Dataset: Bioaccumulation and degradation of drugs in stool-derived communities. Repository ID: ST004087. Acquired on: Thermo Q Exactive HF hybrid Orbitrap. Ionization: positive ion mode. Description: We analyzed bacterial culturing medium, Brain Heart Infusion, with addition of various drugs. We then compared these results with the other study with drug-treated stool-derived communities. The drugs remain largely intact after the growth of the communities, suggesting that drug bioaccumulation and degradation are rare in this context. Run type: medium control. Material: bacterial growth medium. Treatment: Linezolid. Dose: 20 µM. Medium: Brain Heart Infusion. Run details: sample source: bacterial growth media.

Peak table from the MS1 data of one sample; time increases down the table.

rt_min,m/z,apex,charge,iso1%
2.31,411.9189,1.1e6,-,-
2.31,117.1024,1.0e6,-,-
2.31,255.0569,4.2e5,-,-
2.31,290.8474,4.4e6,-,-
2.31,411.0485,4.0e6,-,-
2.31,252.0456,3.3e6,-,-
2.31,433.2445,3.0e6,-,-
2.31,471.2008,2.5e6,-,-
2.31,488.0964,1.3e6,-,-
2.31,331.1168,1.3e6,-,-
2.31,249.1268,1.3e6,-,-
2.31,302.1500,9.5e5,-,-
2.31,554.3373,8.0e5,-,-
2.31,208.8842,7.5e5,-,-
2.32,375.9367,4.5e6,-,-
2.32,465.1748,2.0e6,-,-
2.32,293.9731,1.4e6,-,-
2.32,459.8980,1.3e6,-,-
2.32,345.1845,1.2e6,-,-
2.32,292.8454,1.1e6,-,-
2.32,543.8594,9.7e5,-,-
2.33,427.2190,2.1e6,-,-
2.33,377.9347,1.4e6,-,-
2.33,79.9902,8.2e5,-,-
2.33,75.0322,8.2e5,-,-
2.33,442.2663,7.3e5,-,-
2.33,73.0293,4.5e5,-,-
2.33,202.1226,4.0e5,-,-
2.33,265.1119,3.9e6,-,-
2.33,173.1286,3.0e6,-,-
2.33,195.1606,2.1e6,-,-
2.33,399.2604,1.9e6,-,-
2.33,131.6776,1.9e6,-,-
2.33,301.0951,1.3e6,-,-
2.33,587.3191,5.8e5,-,-
2.34,209.1286,3.0e6,-,-
2.34,431.2325,2.1e6,-,-
2.34,242.1613,2.1e6,-,-
2.34,524.3087,2.0e6,1,28
2.34,305.0666,1.8e6,-,-
2.34,227.1523,1.4e6,-,-
2.34,469.1885,1.2e6,-,-
2.34,389.0277,6.2e5,-,-
2.34,182.9853,6.0e5,-,-
2.34,213.1600,4.2e5,-,-
2.35,295.1655,3.0e6,-,-
2.35,300.0417,1.6e6,-,-
2.35,171.1128,9.5e5,-,-
2.35,548.3073,6.7e5,-,-
2.35,669.3939,6.4e5,-,-
2.35,728.4076,5.8e5,-,-
2.35,196.0970,2.2e6,-,-
2.35,360.1920,1.5e6,-,-
2.35,618.2599,1.5e6,-,-
2.35,227.1392,1.4e6,-,-
2.35,230.1521,1.3e6,-,-
2.35,391.2082,8.3e5,-,-
2.35,607.3827,8.1e5,-,-
2.35,104.1073,5.6e5,-,-
2.36,203.2233,4.3e6,-,-
2.36,330.1662,4.2e6,-,-
2.36,130.0866,1.3e6,-,-
2.36,292.1657,1.0e6,-,-
2.36,370.1741,1.0e6,-,-
2.36,366.2022,8.9e5,-,-
2.36,213.1235,7.4e5,-,-
2.36,669.3008,7.0e5,-,-
2.36,333.1212,6.4e5,-,-
2.36,397.1854,5.8e5,-,-
2.37,144.1019,3.3e6,-,-
2.37,270.1562,1.6e6,-,-
2.37,233.0438,1.6e6,-,-
2.37,588.3513,1.5e6,1,36
2.37,160.0969,1.5e6,-,-
2.37,239.1139,1.4e6,-,-
2.37,631.3457,1.3e6,-,-
2.37,711.8625,1.2e6,-,-
2.37,562.2903,9.8e5,-,-
2.37,765.4870,9.6e5,-,-
2.37,384.1898,8.7e5,-,-
2.37,132.0792,5.8e5,-,-
2.37,463.2551,5.8e5,-,-
2.37,626.3074,5.4e5,-,-
2.37,182.0813,3.1e6,-,-
2.37,360.1323,3.1e6,-,-
2.37,461.2608,2.1e6,-,-
2.37,212.1395,1.9e6,-,-
2.37,550.7929,1.8e6,-,-
2.37,368.1221,1.5e6,-,-
2.37,479.2979,1.2e6,-,-
2.37,689.4345,1.1e6,-,-
2.37,204.1232,8.9e5,-,-
2.37,429.2706,7.2e5,-,-
2.37,425.2759,3.9e5,-,-
2.38,838.4458,3.9e6,1,41
2.38,318.2026,2.3e6,-,-
2.38,617.3294,2.2e6,-,-
2.38,346.2342,2.2e6,-,-
2.38,358.1197,1.7e6,-,-
2.38,87.0939,1.7e6,-,-
